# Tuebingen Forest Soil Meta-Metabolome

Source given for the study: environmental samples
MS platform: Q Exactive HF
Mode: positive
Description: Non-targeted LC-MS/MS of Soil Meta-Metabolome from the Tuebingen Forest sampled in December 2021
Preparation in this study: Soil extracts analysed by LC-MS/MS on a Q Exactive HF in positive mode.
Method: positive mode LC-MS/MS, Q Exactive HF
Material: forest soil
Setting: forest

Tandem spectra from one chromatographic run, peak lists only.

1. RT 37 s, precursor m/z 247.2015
peak_mz:
55.935; 57.071; 74.097; 114.091; 135.023; 178.971; 191.049; 194.965; 196.933; 206.917; 222.961; 224.927; 226.923; 240.971
int:
9; 10; 85; 4; 5; 38; 6; 6; 4; 5; 100; 51; 7; 17

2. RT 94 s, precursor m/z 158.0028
peak_mz:
55.935; 72.938; 78.998; 90.948; 97.008; 106.992; 107.951; 113.964; 125.003; 128.071; 128.951; 135.945; 146.961; 153.956
int:
57; 13; 19; 12; 28; 57; 7; 12; 100; 18; 42; 21; 25; 15

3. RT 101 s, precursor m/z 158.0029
peak_mz:
55.935; 72.938; 78.998; 88.969; 90.948; 97.008; 106.992; 113.964; 125.003; 128.071; 128.951; 135.945; 146.961; 153.956
int:
57; 14; 19; 7; 13; 26; 55; 12; 100; 18; 39; 20; 26; 14

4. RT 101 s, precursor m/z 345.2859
peak_mz:
57.071; 74.097; 75.100; 137.096; 154.123; 155.126; 171.149; 172.152; 196.133; 197.137; 202.108; 213.160; 214.163; 217.193
int:
8; 100; 4; 4; 53; 5; 32; 3; 20; 3; 2; 43; 7; 6

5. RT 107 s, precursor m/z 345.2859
peak_mz:
57.071; 60.045; 74.097; 75.100; 128.070; 130.086; 151.039; 154.123; 155.126; 171.149; 196.133; 202.106; 213.160; 214.162
int:
9; 2; 100; 4; 3; 3; 2; 27; 2; 13; 11; 3; 25; 3

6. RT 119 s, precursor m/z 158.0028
peak_mz:
55.935; 72.938; 78.998; 90.948; 97.008; 106.992; 113.964; 125.003; 128.071; 128.951; 135.945; 137.987; 146.961; 153.956
int:
56; 12; 21; 10; 27; 59; 11; 100; 20; 39; 19; 7; 23; 14

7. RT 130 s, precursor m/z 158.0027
peak_mz:
55.935; 72.938; 78.998; 90.948; 97.008; 106.992; 113.964; 125.003; 128.071; 128.951; 135.945; 137.987; 146.961; 153.956
int:
55; 12; 20; 10; 29; 54; 11; 100; 23; 37; 18; 8; 25; 15

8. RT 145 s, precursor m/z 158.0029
peak_mz:
55.935; 72.938; 78.998; 90.948; 97.008; 106.992; 113.964; 125.003; 128.071; 128.951; 135.945; 137.987; 146.961; 153.956
int:
49; 12; 18; 11; 25; 54; 11; 100; 23; 33; 16; 8; 23; 13

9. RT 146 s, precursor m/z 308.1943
peak_mz:
56.050; 57.070; 59.050; 74.097; 81.070; 93.070; 95.086; 121.066; 154.123; 219.146; 249.157; 249.181; 250.160; 308.194
int:
2; 3; 7; 18; 2; 2; 3; 2; 2; 5; 100; 2; 16; 75

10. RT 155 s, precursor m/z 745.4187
peak_mz:
70.065; 82.933; 93.948; 142.028; 153.879; 182.190; 303.321; 379.721; 496.935; 533.051; 577.866; 578.734; 632.542; 745.419
int:
1; 2; 1; 1; 1; 1; 1; 1; 1; 1; 1; 1; 1; 100

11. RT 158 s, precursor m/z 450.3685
peak_mz:
74.097; 83.086; 100.113; 182.190; 183.194
int:
2; 2; 6; 100; 13

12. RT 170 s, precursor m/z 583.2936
peak_mz:
62.019; 99.087; 195.851; 224.278; 525.205; 525.288; 526.291; 583.293
int:
2; 2; 2; 2; 3; 41; 8; 100

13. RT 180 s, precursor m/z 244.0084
peak_mz:
80.946; 81.070; 97.101; 105.034; 106.037; 116.966; 120.056; 139.982; 189.091; 202.982; 220.992; 221.994; 222.990; 244.008
int:
9; 4; 4; 100; 8; 10; 6; 4; 6; 7; 68; 11; 6; 29

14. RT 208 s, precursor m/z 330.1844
peak_mz:
57.071; 74.097; 75.100; 240.068
int:
11; 100; 5; 2

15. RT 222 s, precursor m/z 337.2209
peak_mz:
57.070; 59.050; 74.097; 82.027; 133.065; 215.106; 235.178; 236.181; 264.125; 277.188; 278.184; 279.187; 280.190; 337.222
int:
2; 1; 21; 1; 1; 1; 25; 4; 1; 22; 100; 16; 2; 65

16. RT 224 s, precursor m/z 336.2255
peak_mz:
57.071; 59.050; 69.070; 74.097; 95.049; 98.097; 107.086; 168.138; 169.142; 217.038; 277.189; 278.190; 279.192; 336.226
int:
3; 3; 3; 23; 3; 2; 3; 5; 7; 10; 100; 24; 3; 89

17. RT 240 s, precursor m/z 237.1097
peak_mz:
67.055; 81.070; 85.065; 91.055; 93.070; 95.086; 105.070; 107.086; 109.101; 119.086; 121.101; 123.081; 181.122; 237.109
int:
18; 27; 17; 18; 26; 34; 19; 28; 23; 21; 21; 20; 22; 100

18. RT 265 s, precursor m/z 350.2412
peak_mz:
57.070; 58.066; 74.097; 81.070; 95.086; 101.060; 107.086; 121.101; 123.080; 235.142; 291.204; 292.209; 315.159; 350.241
int:
4; 2; 35; 2; 2; 2; 2; 2; 2; 7; 99; 18; 6; 100

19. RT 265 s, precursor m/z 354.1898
peak_mz:
57.071; 59.050; 73.047; 74.097; 81.070; 87.044; 91.058; 93.070; 95.086; 219.823; 235.142; 236.145; 285.010; 354.189
int:
4; 2; 4; 43; 2; 2; 4; 2; 2; 3; 100; 16; 2; 4

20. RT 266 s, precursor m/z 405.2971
peak_mz:
57.071; 59.050; 74.097; 75.100; 89.060; 132.102; 137.096; 154.123; 155.127; 171.149; 196.133; 213.160; 214.163; 328.189
int:
11; 2; 100; 6; 3; 2; 3; 43; 4; 24; 16; 38; 4; 5

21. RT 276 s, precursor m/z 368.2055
peak_mz:
57.071; 74.097; 75.100; 91.058; 133.101; 147.080; 163.112; 164.116; 189.107; 233.096; 249.157; 250.161; 269.190; 368.205
int:
2; 18; 2; 2; 2; 3; 12; 2; 2; 2; 100; 14; 4; 4

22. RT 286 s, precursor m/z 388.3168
peak_mz:
57.071; 74.097; 75.100; 81.070; 89.060; 132.102; 149.024; 179.106; 196.169; 197.172; 214.180; 238.180; 239.183; 256.191
int:
9; 100; 6; 2; 2; 2; 2; 4; 11; 2; 8; 12; 2; 3

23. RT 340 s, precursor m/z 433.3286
peak_mz:
57.071; 62.022; 71.086; 74.097; 75.100; 95.086; 149.023; 182.154; 183.158; 199.180; 224.164; 225.169; 241.191; 242.194
int:
12; 2; 2; 100; 5; 2; 3; 35; 5; 10; 23; 5; 21; 4

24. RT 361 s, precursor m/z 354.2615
peak_mz:
57.071; 73.047; 74.097; 75.100; 81.070; 91.058; 93.070; 95.049; 95.086; 109.101; 121.101; 285.010; 295.274; 354.261
int:
9; 11; 100; 3; 3; 9; 2; 2; 4; 3; 2; 8; 2; 83

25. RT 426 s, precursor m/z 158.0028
peak_mz:
55.935; 63.003; 72.082; 78.998; 97.008; 106.992; 125.003; 128.071; 128.951; 135.945; 137.987; 146.961; 148.018; 153.956
int:
21; 6; 7; 20; 27; 55; 100; 27; 17; 8; 9; 10; 5; 7

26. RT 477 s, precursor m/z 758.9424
peak_mz:
278.108; 618.896; 619.895; 620.894; 650.886; 651.889; 652.884; 686.945; 687.950; 688.943; 730.936; 731.939; 732.934; 733.937
int:
12; 19; 10; 20; 35; 14; 38; 28; 12; 31; 86; 37; 100; 27

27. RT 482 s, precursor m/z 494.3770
peak_mz:
57.071; 74.097; 75.100; 84.078; 101.105; 147.110; 148.113; 165.120; 191.099; 192.103; 209.110; 210.113; 235.089; 265.172
int:
11; 100; 4; 19; 9; 64; 5; 30; 58; 5; 67; 7; 11; 8

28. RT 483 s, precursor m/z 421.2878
peak_mz:
57.071; 72.078; 74.097; 84.078; 101.105; 118.083; 145.094; 147.110; 148.094; 148.113; 165.120; 191.100; 192.103; 209.110
int:
9; 8; 69; 40; 16; 6; 5; 100; 6; 6; 30; 70; 6; 54

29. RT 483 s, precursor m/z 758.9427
peak_mz:
278.109; 618.895; 620.894; 650.886; 651.889; 652.884; 653.887; 686.946; 687.950; 688.943; 730.936; 731.939; 732.934; 733.937
int:
12; 12; 12; 43; 15; 45; 11; 27; 13; 35; 85; 39; 100; 26

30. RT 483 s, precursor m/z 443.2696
peak_mz:
57.071; 73.047; 74.097; 91.058; 120.057; 169.092; 187.102; 188.105; 220.939; 275.082; 287.154; 331.143; 359.028; 387.208
int:
5; 8; 57; 9; 5; 24; 100; 6; 5; 13; 25; 16; 6; 9
